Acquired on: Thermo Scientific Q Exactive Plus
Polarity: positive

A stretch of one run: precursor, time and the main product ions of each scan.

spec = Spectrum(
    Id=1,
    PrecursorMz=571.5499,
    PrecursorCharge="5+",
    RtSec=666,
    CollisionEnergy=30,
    peakList={
    197.625: 5.41,
    199.126: 75.00,
    199.627: 16.44,
    207.639: 10.06,
    212.133: 6.23,
    219.123: 7.87,
    221.139: 100.00,
    221.641: 16.14,
    229.144: 5.54,
    229.652: 9.10,
    239.149: 7.37,
    243.152: 42.63,
    243.654: 13.82,
    250.490: 6.31,
    251.666: 9.22,
    256.164: 9.30,
    265.165: 25.98,
    270.840: 6.45,
    273.679: 9.89,
    283.176: 18.59,
    285.515: 11.03,
    287.179: 8.26,
    295.691: 6.00,
    299.139: 7.17,
    309.191: 13.93,
    327.202: 15.98,
    353.218: 10.15,
    371.227: 9.75,
    415.254: 8.48,
    441.270: 4.77,
    459.281: 8.26,
    503.309: 5.87,
    567.751: 7.20,
    635.386: 4.71,
    723.437: 5.83,
    767.471: 5.72
}
)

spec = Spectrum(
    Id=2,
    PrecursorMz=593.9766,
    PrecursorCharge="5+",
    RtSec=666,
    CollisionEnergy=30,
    peakList={
    207.066: 37.72,
    207.639: 16.25,
    221.139: 100.00,
    221.641: 14.87,
    229.652: 30.93,
    243.152: 38.57,
    251.665: 25.76,
    265.165: 24.08,
    270.841: 11.61,
    273.678: 15.81,
    283.175: 17.61,
    285.515: 14.33,
    291.192: 10.12,
    295.691: 15.43,
    300.191: 12.65,
    309.191: 14.86,
    317.704: 15.25,
    320.543: 11.10,
    327.202: 12.12,
    335.218: 9.97,
    349.893: 11.01,
    353.218: 12.98,
    577.286: 11.25,
    587.168: 21.33,
    587.368: 49.37,
    587.569: 40.26,
    587.768: 19.59,
    590.571: 26.78,
    590.774: 55.81,
    590.973: 36.82,
    591.173: 18.03,
    591.370: 14.51,
    678.925: 12.72,
    679.419: 11.55,
    696.437: 9.83,
    784.487: 10.22
}
)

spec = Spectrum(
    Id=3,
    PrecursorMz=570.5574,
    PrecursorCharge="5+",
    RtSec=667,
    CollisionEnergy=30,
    peakList={
    199.125: 60.35,
    199.627: 11.57,
    207.639: 12.98,
    219.123: 10.84,
    221.139: 100.00,
    221.640: 15.73,
    229.652: 23.88,
    230.154: 7.72,
    235.118: 10.78,
    239.149: 10.09,
    243.152: 35.77,
    251.665: 18.74,
    265.165: 26.61,
    273.678: 16.64,
    281.102: 10.07,
    283.175: 22.33,
    295.692: 12.15,
    305.866: 7.77,
    309.192: 14.93,
    310.527: 11.55,
    320.542: 9.50,
    327.201: 15.05,
    353.216: 13.78,
    371.229: 12.27,
    397.244: 9.26,
    547.336: 7.67,
    563.549: 9.45,
    563.748: 11.83,
    563.952: 7.89,
    566.954: 13.32,
    567.153: 28.71,
    567.353: 24.00,
    567.552: 14.28,
    570.559: 8.27,
    635.389: 9.86,
    767.467: 7.98
}
)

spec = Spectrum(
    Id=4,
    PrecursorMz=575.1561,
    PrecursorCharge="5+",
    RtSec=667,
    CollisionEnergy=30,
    peakList={
    199.125: 46.85,
    199.627: 9.23,
    207.640: 11.71,
    219.123: 8.08,
    221.139: 100.00,
    221.641: 11.99,
    228.128: 6.54,
    229.652: 23.06,
    237.077: 5.83,
    239.149: 8.61,
    243.152: 36.23,
    243.653: 9.78,
    251.665: 21.66,
    256.165: 13.02,
    258.655: 6.40,
    265.165: 30.47,
    270.840: 9.79,
    273.679: 16.91,
    280.667: 6.32,
    283.176: 18.63,
    285.516: 17.92,
    287.178: 8.32,
    295.691: 8.20,
    300.192: 9.59,
    309.191: 12.12,
    314.867: 8.29,
    315.203: 6.62,
    317.704: 6.02,
    327.202: 11.54,
    353.217: 14.01,
    371.229: 7.92,
    415.255: 6.82,
    459.283: 7.47,
    591.358: 7.07,
    679.416: 5.87,
    752.461: 8.84
}
)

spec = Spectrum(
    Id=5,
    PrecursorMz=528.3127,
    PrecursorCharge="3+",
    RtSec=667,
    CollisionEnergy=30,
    peakList={
    110.036: 16.31,
    124.081: 4.52,
    133.086: 43.77,
    149.024: 28.32,
    177.112: 18.54,
    193.050: 82.52,
    194.053: 8.84,
    199.125: 4.73,
    221.139: 10.30,
    237.076: 100.00,
    238.079: 10.89,
    243.152: 4.43,
    281.102: 6.05,
    656.906: 5.79,
    657.407: 4.48,
    665.420: 7.44,
    665.923: 5.69,
    687.431: 5.36,
    783.454: 5.08
}
)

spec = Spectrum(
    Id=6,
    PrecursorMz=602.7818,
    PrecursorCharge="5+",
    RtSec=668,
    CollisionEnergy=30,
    peakList={
    207.639: 15.78,
    221.139: 100.00,
    221.641: 12.82,
    229.652: 34.42,
    243.152: 36.18,
    251.665: 23.69,
    265.165: 27.64,
    270.840: 14.36,
    273.678: 29.47,
    283.175: 15.45,
    285.516: 13.73,
    295.691: 15.14,
    309.191: 12.88,
    314.867: 11.85,
    317.705: 18.96,
    320.543: 13.44,
    335.219: 11.80,
    339.718: 17.02,
    349.893: 13.06,
    353.217: 13.22,
    595.972: 47.00,
    596.173: 57.76,
    596.373: 42.11,
    596.574: 26.25,
    599.378: 45.29,
    599.578: 79.00,
    599.779: 77.39,
    599.979: 37.26,
    600.179: 13.79,
    600.377: 12.13,
    602.781: 13.37,
    678.921: 11.83,
    679.421: 12.45,
    696.439: 12.10,
    758.146: 11.48,
    784.494: 11.75
}
)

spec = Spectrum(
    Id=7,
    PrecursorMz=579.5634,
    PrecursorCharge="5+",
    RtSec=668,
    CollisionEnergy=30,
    peakList={
    199.125: 57.96,
    199.628: 11.14,
    205.108: 15.03,
    207.639: 15.70,
    219.123: 10.03,
    221.139: 100.00,
    221.640: 19.07,
    229.652: 23.50,
    243.152: 39.70,
    243.651: 15.62,
    251.665: 20.87,
    265.165: 23.00,
    265.663: 12.61,
    273.678: 17.76,
    283.175: 20.68,
    300.191: 10.82,
    309.192: 14.86,
    327.202: 12.19,
    353.217: 14.10,
    564.601: 9.38,
    572.556: 13.27,
    575.608: 64.16,
    575.759: 9.63,
    575.857: 49.29,
    575.957: 23.47,
    576.108: 28.98,
    576.361: 18.47,
    664.413: 9.61,
    679.419: 17.37,
    693.763: 11.60,
    694.096: 9.23,
    708.442: 10.76,
    708.770: 11.15,
    723.444: 13.48,
    767.468: 17.14,
    789.485: 9.73
}
)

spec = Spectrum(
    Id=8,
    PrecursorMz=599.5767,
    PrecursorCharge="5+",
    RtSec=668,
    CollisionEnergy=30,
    peakList={
    207.639: 21.45,
    221.138: 100.00,
    221.641: 20.06,
    229.652: 36.33,
    230.153: 9.17,
    239.149: 8.34,
    243.152: 45.61,
    243.653: 9.15,
    251.665: 26.51,
    256.163: 12.02,
    256.499: 8.22,
    265.164: 31.23,
    270.841: 16.14,
    273.678: 30.74,
    283.175: 17.79,
    285.516: 16.74,
    291.191: 9.02,
    295.692: 20.13,
    296.193: 8.50,
    300.191: 16.77,
    300.527: 10.83,
    305.867: 9.54,
    309.192: 21.36,
    314.867: 14.75,
    317.705: 19.58,
    320.543: 14.01,
    327.201: 14.27,
    328.712: 8.42,
    335.218: 8.23,
    339.717: 11.24,
    344.218: 8.00,
    353.217: 15.06,
    371.228: 11.77,
    700.935: 8.75,
    740.466: 8.04,
    828.517: 9.05
}
)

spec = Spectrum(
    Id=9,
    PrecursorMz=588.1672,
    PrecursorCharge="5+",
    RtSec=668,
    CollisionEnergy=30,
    peakList={
    207.639: 4.80,
    221.139: 38.84,
    221.641: 7.16,
    229.652: 7.74,
    243.151: 14.68,
    251.665: 9.88,
    265.164: 9.12,
    273.678: 6.81,
    283.175: 7.48,
    295.693: 4.79,
    309.191: 5.57,
    327.201: 5.03,
    333.183: 5.75,
    346.191: 10.80,
    348.208: 20.28,
    353.217: 4.49,
    392.196: 10.94,
    405.205: 7.16,
    406.212: 12.42,
    421.235: 12.42,
    447.215: 5.77,
    464.218: 100.00,
    465.226: 44.95,
    466.234: 6.60,
    499.306: 12.76,
    517.315: 5.30,
    581.158: 5.16,
    581.359: 10.62,
    581.557: 11.79,
    584.563: 11.52,
    584.763: 21.64,
    584.963: 14.94,
    585.166: 8.95,
    588.171: 4.77
}
)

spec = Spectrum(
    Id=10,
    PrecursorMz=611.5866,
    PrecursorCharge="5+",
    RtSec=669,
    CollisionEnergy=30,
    peakList={
    221.139: 100.00,
    221.640: 13.83,
    229.652: 27.91,
    243.152: 33.98,
    251.665: 28.49,
    265.165: 22.72,
    270.840: 12.96,
    273.678: 18.75,
    283.175: 18.10,
    285.516: 12.57,
    295.692: 12.62,
    300.191: 13.35,
    305.867: 11.91,
    309.191: 14.39,
    317.704: 11.25,
    320.543: 13.02,
    327.200: 11.95,
    339.716: 12.99,
    350.724: 10.96,
    353.217: 14.64,
    604.777: 29.93,
    604.978: 57.08,
    605.177: 39.18,
    605.379: 27.86,
    608.183: 32.20,
    608.383: 79.00,
    608.583: 67.97,
    608.784: 31.18,
    608.984: 12.10,
    611.587: 11.02,
    696.442: 12.23,
    700.934: 11.03,
    705.195: 11.43,
    716.201: 12.26,
    740.464: 10.96,
    758.139: 11.00
}
)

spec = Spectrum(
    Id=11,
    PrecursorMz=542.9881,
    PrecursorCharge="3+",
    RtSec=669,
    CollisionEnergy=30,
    peakList={
    133.086: 46.48,
    149.024: 25.81,
    177.112: 20.08,
    193.050: 80.42,
    194.053: 7.49,
    199.125: 4.74,
    221.139: 8.98,
    237.076: 100.00,
    238.079: 12.93,
    243.152: 4.15,
    281.102: 6.46,
    678.921: 6.05,
    679.419: 5.07,
    687.433: 10.70,
    687.937: 6.94,
    709.447: 5.71,
    709.950: 4.34
}
)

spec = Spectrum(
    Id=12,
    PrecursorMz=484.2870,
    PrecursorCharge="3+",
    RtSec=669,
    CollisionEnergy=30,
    peakList={
    102.068: 5.55,
    110.036: 100.00,
    110.538: 13.02,
    133.086: 47.88,
    149.023: 12.52,
    154.063: 4.56,
    176.076: 7.80,
    177.112: 17.54,
    193.050: 18.97,
    198.089: 5.48,
    199.125: 5.83,
    221.139: 8.12,
    237.076: 11.20,
    251.120: 4.95,
    273.134: 7.79,
    281.102: 22.33,
    295.147: 9.69,
    317.160: 9.51,
    325.128: 16.63,
    339.173: 9.97,
    347.686: 5.11,
    361.187: 5.39,
    369.155: 12.08,
    413.180: 7.50
}
)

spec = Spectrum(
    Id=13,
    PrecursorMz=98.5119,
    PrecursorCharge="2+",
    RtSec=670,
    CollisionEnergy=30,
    peakList={
    53.039: 8.08,
    55.055: 15.23,
    57.935: 10.19,
    66.069: 6.57,
    67.820: 56.32,
    67.824: 15.72,
    70.066: 12.82,
    71.050: 9.51,
    72.938: 11.70,
    79.055: 30.77,
    81.070: 100.00,
    87.004: 26.63,
    90.948: 9.89,
    98.512: 9.76,
    113.964: 15.98,
    116.995: 9.12,
    117.057: 7.22,
    131.975: 14.51,
    159.574: 7.44
}
)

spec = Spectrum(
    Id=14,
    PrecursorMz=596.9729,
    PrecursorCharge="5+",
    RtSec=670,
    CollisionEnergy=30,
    peakList={
    207.640: 9.79,
    212.133: 7.53,
    219.123: 10.11,
    221.139: 100.00,
    221.640: 11.30,
    229.652: 23.51,
    235.118: 9.94,
    243.152: 29.00,
    243.653: 9.65,
    251.665: 18.08,
    256.165: 7.67,
    265.165: 21.63,
    270.840: 13.02,
    273.678: 12.99,
    283.175: 17.36,
    285.517: 7.82,
    295.691: 8.36,
    300.190: 8.88,
    309.191: 10.60,
    317.704: 10.55,
    327.200: 10.40,
    353.217: 14.00,
    369.229: 7.49,
    371.229: 7.39,
    589.960: 13.73,
    590.167: 14.69,
    590.365: 19.53,
    593.370: 17.60,
    593.568: 40.65,
    593.770: 30.00,
    593.969: 14.59,
    596.976: 15.04,
    682.418: 7.51,
    686.681: 7.87,
    693.426: 7.53,
    723.442: 8.36
}
)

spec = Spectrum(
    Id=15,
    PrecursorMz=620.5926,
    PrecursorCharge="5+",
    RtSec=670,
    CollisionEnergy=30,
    peakList={
    221.139: 100.00,
    221.640: 14.95,
    229.652: 28.56,
    239.149: 11.11,
    243.152: 35.35,
    251.665: 26.20,
    265.165: 25.56,
    273.678: 17.92,
    283.176: 21.84,
    285.515: 17.26,
    295.691: 11.90,
    300.191: 15.65,
    305.867: 11.01,
    309.191: 12.12,
    314.868: 12.36,
    317.704: 14.89,
    327.201: 12.35,
    328.711: 11.37,
    353.218: 14.56,
    613.583: 32.25,
    613.783: 52.00,
    613.984: 57.03,
    614.185: 20.85,
    616.988: 57.47,
    617.188: 97.61,
    617.389: 91.70,
    617.590: 49.51,
    617.790: 14.84,
    620.592: 47.46,
    635.389: 10.29,
    716.202: 13.54,
    716.450: 16.03,
    723.442: 10.64,
    728.790: 15.64,
    740.464: 11.05,
    758.150: 12.98
}
)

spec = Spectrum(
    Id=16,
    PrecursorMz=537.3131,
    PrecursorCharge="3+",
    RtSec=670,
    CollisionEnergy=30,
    peakList={
    124.081: 5.55,
    131.070: 4.54,
    133.086: 50.54,
    149.023: 23.27,
    177.112: 26.44,
    193.050: 59.42,
    194.053: 6.04,
    199.125: 7.47,
    221.139: 13.07,
    229.652: 5.46,
    237.076: 100.00,
    238.079: 12.23,
    243.151: 4.63,
    251.665: 5.04,
    265.164: 4.70,
    281.102: 8.00
}
)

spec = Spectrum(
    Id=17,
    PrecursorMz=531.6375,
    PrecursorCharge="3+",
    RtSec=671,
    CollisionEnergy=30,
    peakList={
    110.036: 23.07,
    117.091: 4.25,
    124.081: 6.70,
    131.070: 4.93,
    133.086: 55.42,
    146.094: 4.84,
    149.023: 24.69,
    155.099: 4.53,
    177.112: 30.25,
    193.050: 54.35,
    194.053: 4.66,
    199.125: 8.99,
    221.139: 16.61,
    237.076: 100.00,
    238.079: 11.25,
    243.152: 7.98,
    265.165: 4.46,
    281.102: 9.48
}
)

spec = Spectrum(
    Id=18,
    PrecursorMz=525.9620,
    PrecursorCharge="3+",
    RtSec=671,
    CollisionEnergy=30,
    peakList={
    110.036: 22.46,
    117.091: 5.13,
    124.081: 10.53,
    131.070: 5.04,
    133.086: 62.50,
    146.094: 5.72,
    149.024: 24.38,
    155.099: 8.53,
    168.107: 4.92,
    175.097: 4.39,
    177.112: 33.79,
    193.050: 50.00,
    194.053: 5.69,
    199.125: 10.67,
    221.139: 15.61,
    237.076: 100.00,
    238.079: 10.21,
    243.152: 5.68,
    281.102: 12.94
}
)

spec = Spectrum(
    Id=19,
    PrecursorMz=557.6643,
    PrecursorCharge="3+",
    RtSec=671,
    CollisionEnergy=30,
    peakList={
    117.091: 4.47,
    124.081: 6.49,
    131.070: 4.08,
    133.086: 57.52,
    149.024: 31.08,
    177.112: 26.05,
    193.050: 100.00,
    194.053: 9.53,
    199.125: 7.03,
    207.639: 4.15,
    221.139: 15.11,
    229.652: 5.62,
    237.076: 98.68,
    238.079: 12.04,
    243.152: 5.25,
    251.665: 5.06,
    281.102: 6.76,
    325.129: 4.32,
    369.155: 4.37,
    551.988: 4.03,
    700.934: 6.63,
    701.433: 5.83,
    709.446: 12.19,
    709.947: 7.38,
    731.458: 7.74,
    731.963: 4.42
}
)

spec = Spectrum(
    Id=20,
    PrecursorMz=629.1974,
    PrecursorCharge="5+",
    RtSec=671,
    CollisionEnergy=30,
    peakList={
    221.139: 100.00,
    221.641: 14.71,
    229.652: 26.71,
    243.152: 38.31,
    251.665: 26.51,
    265.165: 26.44,
    273.678: 21.69,
    283.175: 19.59,
    295.691: 14.79,
    305.867: 10.48,
    309.191: 14.72,
    317.705: 13.21,
    327.202: 11.66,
    339.719: 11.09,
    349.894: 10.58,
    353.217: 13.90,
    361.729: 10.52,
    371.228: 11.36,
    397.243: 11.46,
    622.388: 21.52,
    622.589: 51.46,
    622.790: 47.46,
    622.990: 19.31,
    625.792: 46.80,
    625.994: 94.92,
    626.195: 69.63,
    626.395: 46.36,
    626.595: 23.80,
    629.196: 18.53,
    716.200: 10.61,
    722.950: 11.33,
    727.208: 15.56,
    738.463: 11.02,
    749.216: 10.53,
    787.490: 10.47,
    872.547: 10.71
}
)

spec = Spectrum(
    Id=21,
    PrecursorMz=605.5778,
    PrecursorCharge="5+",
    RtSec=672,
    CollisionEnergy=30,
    peakList={
    207.639: 15.08,
    212.134: 10.13,
    219.123: 13.72,
    221.139: 100.00,
    221.641: 13.88,
    229.652: 22.60,
    235.118: 11.23,
    236.641: 8.03,
    237.076: 11.63,
    243.152: 35.03,
    243.653: 8.76,
    251.664: 18.57,
    265.165: 22.92,
    273.678: 14.73,
    283.175: 20.87,
    285.516: 9.27,
    295.692: 9.11,
    300.192: 8.56,
    309.192: 16.28,
    317.705: 10.64,
    325.202: 11.74,
    327.202: 14.95,
    353.220: 11.78,
    371.229: 9.22,
    397.244: 8.95,
    480.165: 8.84,
    598.771: 10.18,
    598.968: 16.58,
    599.169: 17.20,
    599.377: 10.68,
    602.176: 15.70,
    602.374: 49.17,
    602.574: 37.57,
    602.774: 14.34,
    605.569: 11.40,
    697.684: 13.07
}
)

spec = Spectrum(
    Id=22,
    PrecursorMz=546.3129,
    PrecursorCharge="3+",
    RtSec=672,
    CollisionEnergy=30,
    peakList={
    117.091: 6.08,
    124.081: 5.63,
    133.086: 54.54,
    149.023: 25.17,
    155.099: 4.78,
    177.112: 26.90,
    193.050: 55.32,
    194.053: 5.79,
    199.125: 7.89,
    221.139: 14.84,
    237.076: 100.00,
    238.080: 10.90,
    243.152: 6.29,
    281.103: 7.56
}
)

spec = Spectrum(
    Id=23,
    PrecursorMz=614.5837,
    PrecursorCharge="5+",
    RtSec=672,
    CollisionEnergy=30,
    peakList={
    219.123: 12.36,
    221.139: 100.00,
    221.640: 14.31,
    229.652: 25.61,
    235.118: 11.15,
    239.149: 8.32,
    243.152: 32.62,
    243.653: 8.33,
    251.665: 19.86,
    265.165: 25.24,
    270.841: 7.89,
    273.679: 11.65,
    283.175: 18.12,
    285.516: 8.33,
    300.192: 9.93,
    309.192: 16.10,
    310.526: 8.09,
    317.704: 8.76,
    327.201: 12.72,
    353.218: 13.01,
    397.244: 7.86,
    607.576: 17.71,
    607.772: 19.02,
    607.977: 14.65,
    610.979: 37.94,
    611.180: 65.09,
    611.381: 39.55,
    611.578: 24.65,
    611.779: 12.95,
    614.584: 30.74,
    708.439: 8.82,
    719.695: 8.80,
    719.946: 9.20,
    762.799: 10.87,
    777.478: 9.64,
    784.493: 8.08
}
)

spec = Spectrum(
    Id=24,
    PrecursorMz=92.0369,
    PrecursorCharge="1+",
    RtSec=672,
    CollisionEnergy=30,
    peakList={
    51.065: 17.63,
    52.019: 100.00,
    58.084: 17.96,
    89.002: 50.20
}
)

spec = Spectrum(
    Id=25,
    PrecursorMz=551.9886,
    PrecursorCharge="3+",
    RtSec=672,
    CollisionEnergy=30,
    peakList={
    117.091: 5.76,
    124.081: 6.48,
    131.070: 5.47,
    133.086: 51.56,
    146.094: 4.09,
    149.024: 25.42,
    155.099: 4.74,
    177.112: 25.20,
    193.050: 59.13,
    194.053: 6.06,
    199.125: 6.99,
    221.139: 11.51,
    229.652: 6.01,
    237.076: 100.00,
    238.079: 11.38,
    243.152: 4.68,
    251.664: 4.57,
    281.102: 10.75,
    325.128: 4.66,
    709.448: 4.09
}
)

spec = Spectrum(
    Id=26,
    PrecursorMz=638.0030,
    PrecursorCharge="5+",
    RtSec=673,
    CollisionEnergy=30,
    peakList={
    221.139: 100.00,
    221.641: 17.85,
    229.652: 28.37,
    243.152: 39.53,
    251.665: 25.88,
    265.165: 29.42,
    273.678: 17.63,
    283.174: 20.98,
    295.691: 14.28,
    300.193: 11.66,
    305.866: 14.93,
    309.190: 11.29,
    317.705: 13.33,
    327.202: 15.21,
    339.717: 12.60,
    353.217: 17.13,
    397.243: 10.56,
    621.315: 21.85,
    631.194: 20.91,
    631.396: 39.18,
    631.594: 32.69,
    631.795: 18.95,
    634.597: 27.91,
    634.801: 63.82,
    634.999: 76.95,
    635.201: 40.16,
    635.397: 24.99,
    638.004: 15.38,
    723.446: 12.34,
    727.204: 10.97,
    738.224: 14.27,
    738.462: 13.32,
    740.465: 10.08,
    749.467: 13.06,
    767.475: 10.69,
    772.817: 11.97
}
)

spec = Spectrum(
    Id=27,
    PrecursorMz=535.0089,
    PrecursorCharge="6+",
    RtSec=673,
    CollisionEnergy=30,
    peakList={
    221.139: 100.00,
    221.640: 17.99,
    229.652: 18.57,
    237.076: 23.23,
    239.149: 7.21,
    243.152: 44.38,
    243.653: 12.74,
    251.665: 23.83,
    256.164: 8.65,
    265.165: 30.54,
    270.840: 6.81,
    273.678: 16.81,
    283.175: 23.94,
    285.516: 9.34,
    295.691: 8.46,
    300.192: 11.35,
    309.193: 11.66,
    314.866: 6.92,
    317.705: 11.18,
    327.201: 14.11,
    353.217: 11.80,
    371.228: 10.36,
    397.242: 9.97,
    415.252: 9.86,
    459.282: 10.42,
    503.308: 7.81,
    526.328: 6.13,
    547.334: 7.82,
    591.366: 11.22,
    608.384: 6.18,
    635.391: 7.86,
    652.417: 6.50,
    679.416: 6.28,
    696.437: 7.74,
    723.446: 6.45,
    740.467: 6.24
}
)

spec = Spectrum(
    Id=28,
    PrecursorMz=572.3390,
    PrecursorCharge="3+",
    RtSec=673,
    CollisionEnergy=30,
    peakList={
    124.081: 4.10,
    133.086: 44.90,
    149.023: 27.86,
    177.112: 22.12,
    193.050: 67.09,
    194.053: 5.94,
    199.125: 5.74,
    221.139: 8.57,
    229.652: 4.13,
    237.076: 100.00,
    238.079: 10.16,
    251.665: 4.24,
    281.102: 8.13,
    325.129: 4.51,
    722.946: 5.40,
    723.446: 4.42,
    731.459: 12.61,
    731.960: 8.17
}
)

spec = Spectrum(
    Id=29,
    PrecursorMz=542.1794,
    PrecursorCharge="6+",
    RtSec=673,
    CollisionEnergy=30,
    peakList={
    229.652: 36.11,
    237.076: 100.00,
    239.149: 11.70,
    243.152: 54.69,
    243.654: 11.34,
    251.665: 30.18,
    265.165: 34.38,
    270.841: 12.76,
    273.678: 21.20,
    281.102: 20.46,
    283.175: 22.99,
    285.517: 14.78,
    295.691: 16.35,
    300.191: 13.76,
    309.192: 19.17,
    314.867: 10.86,
    317.706: 18.35,
    325.130: 11.60,
    327.202: 16.98,
    339.717: 14.54,
    353.219: 16.19,
    361.730: 11.83,
    371.228: 11.79,
    397.242: 14.20,
    415.254: 12.48,
    459.282: 12.62,
    481.607: 11.19,
    503.307: 14.25,
    547.332: 11.36,
    591.358: 11.11,
    608.384: 15.66,
    652.410: 13.56,
    679.412: 12.68,
    687.434: 14.88,
    696.442: 13.35,
    784.493: 11.64
}
)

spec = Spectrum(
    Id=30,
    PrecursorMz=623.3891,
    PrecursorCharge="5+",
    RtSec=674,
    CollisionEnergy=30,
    peakList={
    219.123: 10.18,
    221.139: 100.00,
    221.640: 13.16,
    229.652: 18.81,
    243.152: 37.43,
    243.652: 15.59,
    251.664: 23.21,
    265.165: 21.50,
    265.663: 11.50,
    273.677: 12.72,
    283.175: 19.96,
    295.691: 11.87,
    309.192: 14.78,
    327.201: 13.53,
    353.217: 10.73,
    361.731: 8.72,
    468.213: 13.16,
    605.294: 11.10,
    612.881: 13.10,
    616.380: 12.93,
    616.579: 15.15,
    616.778: 9.51,
    619.634: 38.84,
    619.782: 22.12,
    619.884: 48.05,
    619.983: 30.71,
    620.135: 19.81,
    620.180: 17.37,
    620.384: 21.66,
    623.389: 19.09,
    708.441: 9.16,
    723.438: 12.74,
    752.465: 11.79,
    752.801: 8.72,
    767.469: 21.62,
    811.492: 9.88
}
)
